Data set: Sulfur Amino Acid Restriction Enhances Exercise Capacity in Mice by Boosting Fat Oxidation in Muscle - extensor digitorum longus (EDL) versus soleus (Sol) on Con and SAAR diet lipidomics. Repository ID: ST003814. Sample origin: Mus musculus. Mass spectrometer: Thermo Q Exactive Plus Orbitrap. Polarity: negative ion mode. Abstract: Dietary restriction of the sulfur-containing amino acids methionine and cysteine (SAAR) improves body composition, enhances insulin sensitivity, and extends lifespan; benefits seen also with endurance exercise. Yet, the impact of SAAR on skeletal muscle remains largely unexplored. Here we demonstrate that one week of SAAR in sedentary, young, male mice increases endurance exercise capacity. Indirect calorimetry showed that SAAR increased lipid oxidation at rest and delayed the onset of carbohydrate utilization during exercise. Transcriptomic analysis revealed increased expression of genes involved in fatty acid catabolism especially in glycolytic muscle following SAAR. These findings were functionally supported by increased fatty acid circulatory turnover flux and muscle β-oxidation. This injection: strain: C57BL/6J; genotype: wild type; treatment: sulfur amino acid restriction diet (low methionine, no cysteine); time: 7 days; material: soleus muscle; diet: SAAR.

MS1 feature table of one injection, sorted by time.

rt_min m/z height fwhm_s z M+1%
20.61 821.607 5.5e4 14 - -
20.63 759.947 8.0e4 11 - -
20.63 415.198 6.8e4 26 - -
20.63 339.145 6.7e4 7 - -
20.63 383.317 6.1e4 15 - -
20.63 512.235 5.8e4 17 - -
20.63 224.827 5.7e4 11 - -
20.63 763.271 5.6e4 31 - -
20.65 461.239 6.7e4 17 - -
20.65 211.986 4.6e4 6 - -
20.70 425.181 5.0e4 7 - -
20.70 808.279 4.5e4 14 - -
20.72 895.753 7.3e4 7 - -
20.75 760.292 1.9e5 39 - -
20.75 405.213 6.7e4 22 - -
20.75 756.670 6.5e4 21 - -
20.75 475.256 5.5e4 11 - -
20.77 270.216 6.5e4 18 - -
20.77 445.244 5.3e4 8 - -
20.79 922.772 1.5e5 8 1 49
20.79 283.111 7.6e4 21 - -
20.79 234.158 5.1e4 10 - -
20.82 921.770 1.5e5 8 - -
20.82 742.999 7.7e4 11 - -
20.82 567.297 6.4e4 7 - -
20.84 948.790 1.0e5 10 - -
20.84 292.025 6.2e4 14 - -
20.84 664.911 5.8e4 14 - -
20.86 202.940 5.3e4 22 - -
